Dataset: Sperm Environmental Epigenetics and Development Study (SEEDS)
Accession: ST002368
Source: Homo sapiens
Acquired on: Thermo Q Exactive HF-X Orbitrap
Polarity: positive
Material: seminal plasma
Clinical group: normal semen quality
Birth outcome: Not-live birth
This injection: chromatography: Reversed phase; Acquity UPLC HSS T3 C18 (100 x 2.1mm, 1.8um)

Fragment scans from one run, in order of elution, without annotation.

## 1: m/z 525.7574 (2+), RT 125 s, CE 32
[84.044,106]
[84.081,55]
[101.071,109]
[110.071,185]
[129.102,68]
[227.066,52]
[431.272,117]
[517.245,68]
[525.758,999]
[568.332,74]

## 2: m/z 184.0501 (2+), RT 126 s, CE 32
[70.065,230]
[72.081,379]
[84.044,999]
[136.076,230]
[138.085,258]
[139.095,154]
[166.094,150]
[167.061,325]
[201.920,325]
[203.034,298]

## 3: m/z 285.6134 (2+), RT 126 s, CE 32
[70.065,999]
[112.087,435]
[157.109,811]
[203.574,217]
[212.088,247]
[212.580,256]
[221.092,578]
[227.104,309]
[268.142,257]
[268.980,280]

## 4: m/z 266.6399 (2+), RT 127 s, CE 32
[70.065,217]
[72.081,371]
[84.044,657]
[102.055,370]
[112.087,205]
[130.050,196]
[183.113,999]
[286.151,552]
[304.163,379]
[367.209,526]

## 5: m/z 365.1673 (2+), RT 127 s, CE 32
[70.029,179]
[70.065,999]
[87.055,488]
[88.039,306]
[112.113,170]
[116.071,695]
[129.139,183]
[348.636,167]
[386.209,151]
[501.241,344]

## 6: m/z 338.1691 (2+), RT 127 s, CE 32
[72.081,379]
[84.044,670]
[84.081,456]
[110.072,999]
[114.055,315]
[129.102,544]
[147.114,338]
[218.075,289]
[258.146,466]
[322.832,342]

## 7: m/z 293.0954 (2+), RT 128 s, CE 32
[72.937,312]
[84.045,269]
[90.948,360]
[130.980,322]
[132.958,508]
[136.075,391]
[160.953,529]
[202.963,717]
[246.953,534]
[264.965,999]

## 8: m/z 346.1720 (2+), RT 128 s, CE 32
[72.081,249]
[84.045,92]
[88.040,84]
[127.088,96]
[142.087,132]
[187.108,999]
[215.105,124]
[266.421,85]
[390.204,182]
[477.245,633]

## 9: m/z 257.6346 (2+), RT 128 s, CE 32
[70.065,284]
[72.081,416]
[84.044,635]
[86.096,401]
[102.055,352]
[158.118,888]
[183.113,999]
[212.129,679]
[286.150,456]
[367.207,413]

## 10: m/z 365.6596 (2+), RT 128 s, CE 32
[70.029,143]
[70.065,999]
[87.055,466]
[88.039,262]
[116.071,709]
[129.139,142]
[138.055,123]
[348.635,115]
[386.209,116]
[501.236,298]

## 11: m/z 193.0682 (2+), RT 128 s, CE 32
[56.050,238]
[61.011,34]
[88.022,142]
[128.986,27]
[136.062,999]
[137.064,51]
[170.066,569]
[170.566,81]
[236.079,42]
[284.081,107]

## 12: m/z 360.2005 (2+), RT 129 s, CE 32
[84.045,91]
[84.081,999]
[86.097,412]
[106.050,220]
[129.102,616]
[226.120,107]
[299.172,99]
[351.686,245]
[360.200,541]
[501.272,89]

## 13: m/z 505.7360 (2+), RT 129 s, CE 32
[110.071,243]
[129.103,74]
[140.067,58]
[159.077,152]
[404.710,75]
[413.222,54]
[483.743,999]
[484.238,422]
[568.323,97]
[838.899,66]

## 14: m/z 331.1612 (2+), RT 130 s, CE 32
[70.029,415]
[72.081,642]
[84.081,229]
[129.102,999]
[145.061,249]
[226.119,406]
[239.150,221]
[240.134,286]
[262.140,247]
[373.173,313]

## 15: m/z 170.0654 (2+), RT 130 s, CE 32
[56.050,159]
[61.011,52]
[88.022,152]
[136.062,999]
[137.065,46]
[236.077,42]

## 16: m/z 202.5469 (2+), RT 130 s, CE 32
[58.065,29]
[72.081,29]
[84.080,44]
[98.975,40]
[112.112,546]
[116.070,32]
[129.139,999]
[138.055,47]
[158.997,80]
[183.913,33]

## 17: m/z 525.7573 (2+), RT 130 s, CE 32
[84.044,296]
[84.081,351]
[101.072,139]
[110.072,999]
[120.081,695]
[129.103,410]
[181.045,163]
[209.138,209]
[240.122,511]
[444.680,147]

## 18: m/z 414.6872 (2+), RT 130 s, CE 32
[60.045,440]
[61.756,408]
[110.072,999]

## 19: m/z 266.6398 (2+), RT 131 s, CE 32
[70.065,281]
[72.081,452]
[84.044,752]
[102.055,396]
[112.087,208]
[130.050,166]
[183.113,999]
[286.151,474]
[304.161,312]
[367.207,410]

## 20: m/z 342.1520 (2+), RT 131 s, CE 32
[72.081,463]
[84.081,163]
[101.071,188]
[129.102,451]
[239.151,159]
[240.134,229]
[262.141,174]
[272.124,113]
[342.151,999]
[661.318,315]

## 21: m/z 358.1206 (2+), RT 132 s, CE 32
[70.029,369]
[72.081,246]
[84.081,485]
[129.102,286]
[291.603,333]
[300.607,700]
[301.108,237]
[349.115,341]
[349.611,270]
[358.120,999]

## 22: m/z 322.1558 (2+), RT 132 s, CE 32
[70.029,195]
[72.081,371]
[84.081,206]
[127.050,295]
[129.102,745]
[226.119,999]
[239.150,126]
[240.134,278]
[372.188,125]
[373.172,377]

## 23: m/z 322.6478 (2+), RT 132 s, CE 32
[70.029,205]
[72.081,369]
[84.081,205]
[127.050,280]
[129.102,792]
[226.119,999]
[227.122,119]
[240.133,280]
[372.187,118]
[373.172,369]

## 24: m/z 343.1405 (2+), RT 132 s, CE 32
[72.081,347]
[84.081,234]
[129.103,262]
[289.136,277]
[298.141,419]
[325.134,194]
[326.120,235]
[334.135,952]
[334.635,374]
[343.144,999]

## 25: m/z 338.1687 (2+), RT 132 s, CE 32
[72.081,433]
[84.045,795]
[84.081,574]
[110.071,999]
[129.102,599]
[218.077,436]
[236.048,739]
[258.145,377]
[295.122,764]
[322.832,370]

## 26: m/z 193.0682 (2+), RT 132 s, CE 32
[56.050,268]
[84.960,176]
[88.021,159]
[128.987,152]
[129.019,170]
[136.062,999]
[146.997,171]
[170.066,627]
[174.992,126]
[284.082,124]

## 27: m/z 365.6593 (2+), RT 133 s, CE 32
[70.029,160]
[70.065,999]
[87.055,521]
[88.039,280]
[116.071,722]
[185.055,138]
[196.060,97]
[386.208,119]
[501.239,303]
[616.269,109]

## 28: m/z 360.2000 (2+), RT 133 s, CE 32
[84.081,999]
[86.096,351]
[106.050,170]
[129.102,682]
[226.119,117]
[244.131,121]
[274.025,192]
[285.168,89]
[351.688,295]
[360.202,497]

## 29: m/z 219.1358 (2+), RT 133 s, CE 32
[60.081,127]
[61.084,53]
[85.028,999]
[86.032,654]
[145.105,43]
[159.066,152]
[160.069,378]

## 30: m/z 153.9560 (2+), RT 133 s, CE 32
[55.935,226]
[72.937,122]
[90.948,292]
[102.947,143]
[105.935,107]
[107.951,257]
[117.934,207]
[125.961,164]
[135.945,999]
[153.956,303]
